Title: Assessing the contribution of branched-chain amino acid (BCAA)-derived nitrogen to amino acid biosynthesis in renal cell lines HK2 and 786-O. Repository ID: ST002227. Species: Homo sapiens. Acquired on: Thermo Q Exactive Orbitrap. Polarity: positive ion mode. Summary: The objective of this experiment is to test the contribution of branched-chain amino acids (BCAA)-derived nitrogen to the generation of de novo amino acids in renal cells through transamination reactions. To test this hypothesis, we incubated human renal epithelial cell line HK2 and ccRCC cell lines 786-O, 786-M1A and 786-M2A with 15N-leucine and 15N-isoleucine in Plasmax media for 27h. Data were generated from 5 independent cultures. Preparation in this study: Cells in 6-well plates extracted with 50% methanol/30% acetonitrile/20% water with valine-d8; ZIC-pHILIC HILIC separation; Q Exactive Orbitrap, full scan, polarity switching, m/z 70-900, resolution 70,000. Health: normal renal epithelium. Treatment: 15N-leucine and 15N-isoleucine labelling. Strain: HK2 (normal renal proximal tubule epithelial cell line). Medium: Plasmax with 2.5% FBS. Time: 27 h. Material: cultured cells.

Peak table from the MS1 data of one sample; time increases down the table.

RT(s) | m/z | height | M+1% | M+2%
938 | 242.157 | 1.4e5 | - | -
938 | 617.946 | 1.1e5 | - | -
939 | 617.820 | 9.9e4 | - | -
942 | 170.117 | 1.8e5 | - | -
942 | 201.159 | 8.6e4 | - | -
943 | 618.196 | 9.4e4 | - | -
945 | 252.162 | 3.2e5 | 32 | -
945 | 706.935 | 1.2e5 | - | -
947 | 98.984 | 8.2e5 | - | -
947 | 251.174 | 1.7e5 | - | -
949 | 189.134 | 6.4e5 | 9 | -
949 | 621.939 | 1.3e5 | - | -
950 | 239.931 | 1.5e5 | - | -
950 | 227.102 | 1.4e5 | - | -
950 | 207.158 | 1.2e5 | - | -
950 | 212.064 | 1.0e5 | - | -
951 | 193.133 | 1.2e5 | - | -
951 | 143.106 | 1.2e5 | - | -
951 | 619.069 | 1.2e5 | - | -
951 | 706.792 | 1.0e5 | - | -
954 | 147.983 | 1.7e5 | - | -
954 | 109.101 | 1.3e5 | - | -
954 | 80.049 | 8.9e4 | - | -
958 | 139.050 | 1.4e5 | - | -
959 | 98.984 | 8.4e5 | - | -
959 | 240.170 | 1.2e5 | - | -
959 | 89.059 | 1.1e5 | - | -
959 | 199.179 | 9.8e4 | - | -
959 | 205.085 | 8.6e4 | - | -
960 | 217.106 | 7.6e5 | - | -
960 | 140.010 | 3.1e5 | - | -
960 | 283.164 | 1.3e5 | - | -
962 | 180.044 | 7.3e5 | - | -
963 | 706.221 | 9.9e4 | 65 | -
963 | 617.945 | 9.3e4 | - | -
964 | 220.177 | 1.1e5 | - | -
965 | 90.104 | 2.9e5 | - | -
967 | 139.049 | 1.5e5 | - | -
969 | 621.441 | 1.3e5 | - | -
969 | 264.158 | 1.3e5 | - | -
972 | 98.984 | 8.5e5 | - | -
972 | 280.163 | 1.3e5 | - | -
972 | 151.111 | 1.1e5 | - | -
973 | 710.075 | 2.3e5 | 46 | -
973 | 707.363 | 1.1e5 | - | -
973 | 618.196 | 1.0e5 | - | -
973 | 218.109 | 1.0e5 | - | -
974 | 332.004 | 4.0e5 | - | -
974 | 706.934 | 1.1e5 | - | -
976 | 617.820 | 1.1e5 | - | -
977 | 98.984 | 8.5e5 | - | -
978 | 617.946 | 1.4e5 | - | -
980 | 709.645 | 1.3e5 | - | -
980 | 621.191 | 9.5e4 | - | -
980 | 261.159 | 8.6e4 | - | -
981 | 97.991 | 1.1e6 | - | -
982 | 129.127 | 1.3e5 | - | -
982 | 142.086 | 1.0e5 | - | -
983 | 166.046 | 1.3e5 | - | -
983 | 223.049 | 9.0e4 | - | -
985 | 237.910 | 1.1e5 | - | -
985 | 188.091 | 8.8e4 | - | -
986 | 123.040 | 9.7e5 | - | -
986 | 241.154 | 9.4e5 | - | -
986 | 164.066 | 9.2e5 | - | -
986 | 149.023 | 8.5e5 | - | -
986 | 182.023 | 4.6e5 | - | -
986 | 236.112 | 2.9e5 | - | -
986 | 174.991 | 2.8e5 | - | -
986 | 253.179 | 2.7e5 | - | -
986 | 215.163 | 1.5e5 | - | -
986 | 147.168 | 1.3e5 | - | -
986 | 392.286 | 1.2e5 | - | -
986 | 111.044 | 9.1e4 | - | -
987 | 320.242 | 2.6e5 | 18 | -
987 | 141.050 | 2.5e5 | - | -
987 | 219.189 | 1.8e5 | - | -
987 | 125.037 | 1.5e5 | - | -
989 | 254.993 | 1.5e5 | - | -
989 | 181.028 | 8.5e4 | - | -
990 | 203.222 | 1.8e5 | - | -
990 | 165.067 | 1.2e5 | - | -
991 | 346.030 | 3.9e5 | - | -
996 | 344.033 | 4.2e5 | - | -
996 | 183.101 | 9.4e4 | - | -
996 | 247.226 | 9.1e4 | - | -
996 | 235.168 | 8.7e4 | - | -
998 | 332.998 | 4.3e5 | - | -
998 | 622.064 | 1.1e5 | - | -
998 | 618.320 | 1.1e5 | - | -
999 | 618.569 | 1.4e5 | - | -
1001 | 98.984 | 8.8e5 | - | -
1001 | 279.158 | 5.7e5 | - | -
1001 | 159.065 | 1.5e5 | - | -
1001 | 621.815 | 1.0e5 | - | -
1001 | 169.085 | 9.3e4 | - | -
1003 | 330.007 | 1.2e6 | - | -
1004 | 85.051 | 1.3e5 | - | -
1005 | 618.819 | 1.9e5 | - | -
1005 | 707.078 | 1.2e5 | - | -
1008 | 234.133 | 2.6e5 | - | -
1008 | 130.966 | 1.0e5 | - | -
1008 | 117.091 | 1.0e5 | - | -
1009 | 98.984 | 8.7e5 | - | -
1009 | 262.143 | 1.4e5 | - | -
1010 | 618.944 | 1.2e5 | - | -
1010 | 304.265 | 1.0e5 | - | -
1010 | 327.027 | 9.8e4 | - | -
1010 | 621.441 | 9.3e4 | - | -
1012 | 119.039 | 9.7e4 | - | -
1013 | 710.786 | 1.7e5 | - | -
1013 | 374.061 | 1.5e5 | - | -
1013 | 116.001 | 9.9e4 | - | -
1014 | 618.070 | 1.3e5 | - | -
1014 | 155.106 | 1.1e5 | - | -
1016 | 88.075 | 9.1e5 | 4 | -
1016 | 107.070 | 1.8e5 | - | -
1016 | 212.086 | 1.4e5 | - | -
1016 | 237.195 | 1.3e5 | - | -
1017 | 212.084 | 1.8e5 | - | -
1017 | 139.050 | 1.6e5 | - | -
1017 | 304.229 | 9.3e4 | - | -
1018 | 252.996 | 7.7e5 | 9 | -
1020 | 157.028 | 2.3e5 | - | -
1021 | 284.196 | 1.4e5 | - | -
1021 | 710.930 | 1.1e5 | - | -
1021 | 289.226 | 8.8e4 | - | -
1022 | 177.054 | 3.1e5 | - | -
1022 | 140.997 | 1.2e5 | - | -
1022 | 188.127 | 1.2e5 | - | -
1022 | 127.111 | 1.0e5 | - | -
1022 | 176.989 | 9.7e4 | - | -
1022 | 137.079 | 9.5e4 | - | -
1023 | 332.278 | 2.2e5 | - | -
1023 | 372.064 | 1.6e5 | - | -
1023 | 344.226 | 1.0e5 | - | -
1025 | 711.074 | 1.5e5 | - | -
1025 | 706.792 | 9.5e4 | - | -
1025 | 621.690 | 9.2e4 | - | -
1026 | 252.047 | 1.0e5 | - | -
1026 | 252.002 | 9.7e4 | - | -
1027 | 143.039 | 4.1e5 | - | -
1027 | 223.096 | 1.8e5 | - | -
1028 | 306.253 | 2.2e5 | - | -
1030 | 98.984 | 8.0e5 | - | -
1030 | 325.176 | 1.5e5 | - | -
1030 | 212.063 | 9.2e4 | - | -
1030 | 621.316 | 9.0e4 | - | -
1031 | 232.039 | 1.4e5 | - | -
1031 | 618.444 | 9.9e4 | - | -
1034 | 250.050 | 1.0e6 | 8 | -
1035 | 202.068 | 9.2e4 | - | -
1037 | 228.006 | 1.2e5 | - | -
1039 | 98.984 | 8.2e5 | - | -
1039 | 137.983 | 4.7e5 | - | -
1039 | 316.187 | 2.2e5 | 23 | -
1039 | 122.006 | 1.4e5 | - | -
1039 | 177.976 | 1.0e5 | - | -
1040 | 215.124 | 5.8e5 | - | -
1040 | 203.955 | 4.2e5 | - | -
1040 | 296.050 | 2.6e5 | - | -
1040 | 121.966 | 1.2e5 | - | -
1040 | 206.942 | 1.1e5 | - | -
1040 | 208.001 | 9.5e4 | - | -
1040 | 249.184 | 9.2e4 | - | -
1040 | 362.022 | 8.6e4 | - | -
1041 | 256.058 | 5.1e5 | - | -
1041 | 166.974 | 5.0e5 | - | -
1041 | 142.948 | 4.1e5 | - | -
1041 | 186.943 | 3.9e5 | - | -
1041 | 128.934 | 3.7e5 | - | -
1041 | 140.971 | 3.5e5 | - | -
1041 | 96.957 | 2.7e5 | - | -
1041 | 173.078 | 2.6e5 | - | -
1041 | 204.922 | 1.4e5 | - | -
1041 | 301.140 | 1.2e5 | - | -
1041 | 150.037 | 9.3e4 | - | -
1043 | 162.928 | 6.3e5 | - | -
1043 | 136.949 | 5.1e5 | - | -
1043 | 152.948 | 2.8e5 | - | -
1043 | 180.963 | 2.5e5 | - | -
1043 | 120.972 | 1.8e5 | - | -
1043 | 352.874 | 1.5e5 | - | -
1043 | 213.109 | 1.4e5 | - | -
1043 | 243.119 | 1.2e5 | - | -
1043 | 201.109 | 1.1e5 | - | -
1043 | 128.926 | 1.0e5 | - | -
1043 | 154.946 | 1.0e5 | - | -
1043 | 440.827 | 1.0e5 | - | -
1044 | 268.892 | 1.1e6 | - | -
1044 | 226.904 | 4.5e5 | - | -
1044 | 242.913 | 4.0e5 | - | -
1044 | 226.936 | 3.7e5 | - | -
1044 | 266.896 | 3.4e5 | - | -
1044 | 273.166 | 2.7e5 | - | -
1044 | 352.983 | 2.2e5 | - | -
1044 | 129.052 | 1.7e5 | - | -
1044 | 418.846 | 1.4e5 | - | -
1045 | 164.929 | 6.9e5 | - | -
1045 | 128.935 | 6.1e5 | - | -
1045 | 350.986 | 5.6e5 | - | -
1045 | 186.911 | 4.6e5 | - | -
1045 | 292.907 | 3.2e5 | - | -
1045 | 253.058 | 2.6e5 | - | -
1045 | 484.893 | 2.0e5 | - | -
1045 | 145.980 | 1.9e5 | - | -
1045 | 229.140 | 1.7e5 | - | -
1045 | 127.969 | 1.7e5 | - | -
1046 | 128.911 | 6.4e5 | - | -
1046 | 157.083 | 5.9e5 | - | -
1046 | 252.024 | 3.6e5 | - | -
1046 | 235.014 | 1.8e5 | - | -
1046 | 630.773 | 9.0e4 | - | -
1048 | 209.972 | 5.9e5 | - | -
1048 | 168.937 | 4.1e5 | - | -
1048 | 298.921 | 4.0e5 | - | -
1048 | 234.877 | 3.2e5 | - | -
1048 | 211.951 | 2.9e5 | - | -
1048 | 168.968 | 2.6e5 | - | -
1048 | 637.793 | 2.4e5 | - | -
1048 | 342.895 | 2.0e5 | - | -
1048 | 84.963 | 2.0e5 | - | -
1048 | 638.794 | 1.8e5 | - | -
1048 | 593.805 | 1.3e5 | - | -
1048 | 408.868 | 1.0e5 | - | -
1049 | 308.884 | 9.1e5 | - | -
1049 | 128.961 | 8.4e5 | - | -
1049 | 696.817 | 7.5e5 | - | -
1049 | 105.042 | 6.5e5 | - | -
1049 | 707.809 | 5.8e5 | - | -
1049 | 374.856 | 5.8e5 | - | -
1049 | 128.995 | 4.7e5 | - | -
1049 | 528.886 | 4.2e5 | - | -
1049 | 634.818 | 4.2e5 | - | -
1049 | 603.818 | 4.0e5 | - | -
1049 | 234.955 | 3.7e5 | - | -
1049 | 550.836 | 3.6e5 | - | -
1049 | 559.854 | 3.1e5 | - | -
1049 | 561.827 | 3.0e5 | - | -
1049 | 718.799 | 2.3e5 | - | -
1049 | 612.866 | 2.2e5 | - | -
1049 | 234.818 | 2.0e5 | - | -
1049 | 613.337 | 1.2e5 | - | -
1049 | 91.988 | 1.1e5 | - | -
1050 | 685.827 | 1.1e6 | - | -
1050 | 674.836 | 1.1e6 | - | -
1050 | 601.845 | 7.0e5 | - | -
1050 | 274.893 | 6.6e5 | - | -
1050 | 320.903 | 6.6e5 | - | -
1050 | 698.763 | 6.6e5 | - | -
1050 | 128.944 | 5.6e5 | - | -
1050 | 665.818 | 5.3e5 | - | -
1050 | 168.953 | 4.0e5 | - | -
1050 | 414.848 | 3.9e5 | - | -
1050 | 645.809 | 3.8e5 | - | -
1050 | 705.835 | 3.6e5 | - | -
1050 | 302.904 | 3.4e5 | - | -
1050 | 667.791 | 2.8e5 | - | -
1050 | 656.800 | 2.8e5 | - | -
1050 | 251.943 | 2.7e5 | - | -
1050 | 621.854 | 2.6e5 | - | -
1050 | 675.337 | 2.5e5 | - | -
1050 | 504.848 | 2.5e5 | - | -
1050 | 104.992 | 1.1e5 | - | -
1050 | 332.867 | 1.1e5 | - | -
1050 | 586.783 | 1.0e5 | - | -
1050 | 579.863 | 9.9e4 | - | -
1051 | 643.835 | 1.0e6 | - | -
1051 | 102.974 | 9.7e5 | - | -
1051 | 128.914 | 7.8e5 | - | -
1051 | 128.964 | 7.2e5 | - | -
1051 | 742.754 | 7.0e5 | - | -
1051 | 348.988 | 6.6e5 | - | -
1051 | 623.826 | 6.2e5 | - | -
1051 | 317.915 | 5.2e5 | - | -
1051 | 292.919 | 4.9e5 | - | -
1051 | 539.845 | 3.9e5 | - | -
1051 | 590.854 | 3.7e5 | - | -
1051 | 171.098 | 3.3e5 | - | -
1051 | 248.930 | 3.1e5 | - | -
1051 | 528.853 | 3.0e5 | - | -
1051 | 749.800 | 2.4e5 | - | -
1051 | 480.820 | 2.2e5 | - | -
1051 | 605.791 | 1.2e5 | - | -
1053 | 727.818 | 7.3e5 | - | -
1053 | 185.114 | 6.7e5 | - | -
1053 | 612.835 | 6.3e5 | - | -
1053 | 663.846 | 3.9e5 | - | -
1053 | 687.799 | 3.1e5 | - | -
1053 | 541.818 | 2.9e5 | - | -
1053 | 236.932 | 2.8e5 | - | -
1053 | 239.088 | 2.8e5 | - | -
1053 | 442.874 | 2.6e5 | - | -
1053 | 349.195 | 2.5e5 | - | -
1053 | 250.948 | 1.2e5 | - | -
1053 | 378.877 | 9.0e4 | - | -
1054 | 169.979 | 1.1e6 | - | -
1054 | 581.836 | 6.0e5 | - | -
1054 | 186.956 | 3.7e5 | - | -
1054 | 142.966 | 3.4e5 | - | -
1054 | 104.008 | 3.2e5 | - | -
1054 | 350.229 | 3.1e5 | - | -
1054 | 227.124 | 3.0e5 | - | -
1054 | 213.145 | 2.9e5 | - | -
1054 | 625.798 | 2.6e5 | - | -
1054 | 316.920 | 2.5e5 | - | -
1054 | 583.809 | 2.4e5 | - | -
1054 | 199.093 | 2.3e5 | - | -
1054 | 334.863 | 1.4e5 | - | -
1054 | 594.803 | 1.1e5 | - | -
1054 | 286.927 | 9.2e4 | - | -
1055 | 234.927 | 7.0e5 | - | -
1055 | 274.921 | 4.1e5 | - | -
1055 | 234.952 | 3.8e5 | - | -
1055 | 662.813 | 3.2e5 | - | -
1055 | 274.956 | 2.8e5 | - | -
1055 | 254.931 | 2.5e5 | - | -
1055 | 357.907 | 2.5e5 | - | -
1055 | 686.327 | 2.1e5 | - | -
1055 | 724.813 | 2.1e5 | - | -
1055 | 735.805 | 2.0e5 | - | -
1055 | 589.823 | 1.7e5 | - | -
1055 | 352.874 | 1.2e5 | - | -
1056 | 128.992 | 8.6e5 | - | -
1056 | 640.831 | 2.8e5 | - | -
1056 | 651.823 | 2.5e5 | - | -
1056 | 600.814 | 2.2e5 | - | -
1056 | 609.831 | 2.1e5 | - | -
1058 | 608.800 | 9.8e5 | - | -
1058 | 436.839 | 9.6e5 | - | -
1058 | 714.764 | 4.0e5 | - | -
1058 | 693.813 | 3.1e5 | - | -
1058 | 147.998 | 1.6e5 | - | -
1058 | 129.073 | 1.6e5 | - | -
1059 | 692.782 | 9.8e5 | - | -
1059 | 732.801 | 9.8e5 | 14 | -
1059 | 630.782 | 8.7e5 | - | -
1059 | 546.801 | 7.5e5 | - | -
1059 | 652.764 | 6.2e5 | - | -
1059 | 608.774 | 5.4e5 | - | -
1059 | 674.746 | 5.1e5 | - | -
1059 | 128.942 | 5.0e5 | - | -
1059 | 736.746 | 4.2e5 | - | -
1059 | 709.785 | 1.8e5 | - | -
1059 | 504.809 | 9.3e4 | - | -
1060 | 710.819 | 7.6e5 | - | -
1060 | 374.866 | 5.7e5 | - | -
1060 | 458.873 | 5.7e5 | - | -
1060 | 144.920 | 4.6e5 | - | -
1060 | 144.908 | 2.8e5 | - | -
1060 | 398.871 | 2.1e5 | - | -
1062 | 330.875 | 1.1e6 | - | -
1062 | 626.837 | 8.4e5 | - | -
1062 | 518.811 | 6.7e5 | - | -
1062 | 602.793 | 5.2e5 | - | -
1062 | 374.891 | 4.9e5 | - | -
1062 | 584.756 | 4.5e5 | - | -
1062 | 562.775 | 4.2e5 | - | -
1062 | 646.756 | 3.1e5 | - | -
1062 | 374.826 | 2.9e5 | - | -
1062 | 668.738 | 2.8e5 | - | -
1062 | 270.899 | 2.4e5 | - | -
1062 | 129.138 | 2.0e5 | - | -
1062 | 690.719 | 1.9e5 | - | -
1062 | 624.747 | 1.8e5 | - | -
1062 | 588.818 | 1.7e5 | - | -
1062 | 520.809 | 1.6e5 | - | -
1062 | 570.781 | 1.3e5 | - | -
1062 | 370.868 | 1.2e5 | - | -
1063 | 558.829 | 9.6e5 | - | -
1063 | 478.792 | 9.5e5 | - | -
1063 | 496.829 | 8.0e5 | - | -
1063 | 580.811 | 7.0e5 | - | -
1063 | 664.792 | 6.2e5 | - | -
1063 | 540.792 | 5.7e5 | - | -
1063 | 518.785 | 5.2e5 | - | -
1063 | 686.774 | 5.1e5 | - | -
1063 | 228.006 | 4.6e5 | - | -
1063 | 748.774 | 4.0e5 | - | -
1063 | 726.792 | 3.8e5 | - | -
1063 | 642.810 | 3.0e5 | - | -
1063 | 390.829 | 2.7e5 | - | -
1063 | 122.945 | 2.5e5 | - | -
1063 | 708.755 | 2.3e5 | - | -
1063 | 452.813 | 2.0e5 | - | -
1063 | 730.738 | 2.0e5 | - | -
1063 | 582.809 | 1.4e5 | - | -
1063 | 666.790 | 1.3e5 | - | -
1064 | 412.847 | 9.0e5 | - | -
1064 | 322.831 | 7.5e5 | - | -
1064 | 308.855 | 6.3e5 | - | -
1064 | 456.811 | 6.1e5 | - | -
1064 | 388.802 | 4.9e5 | - | -
1064 | 624.774 | 3.9e5 | - | -
1064 | 290.909 | 3.6e5 | - | -
1064 | 346.849 | 2.9e5 | - | -
1064 | 560.827 | 2.4e5 | - | -
1064 | 600.729 | 1.9e5 | - | -
1064 | 138.919 | 1.6e5 | - | -
1064 | 498.827 | 1.6e5 | - | -
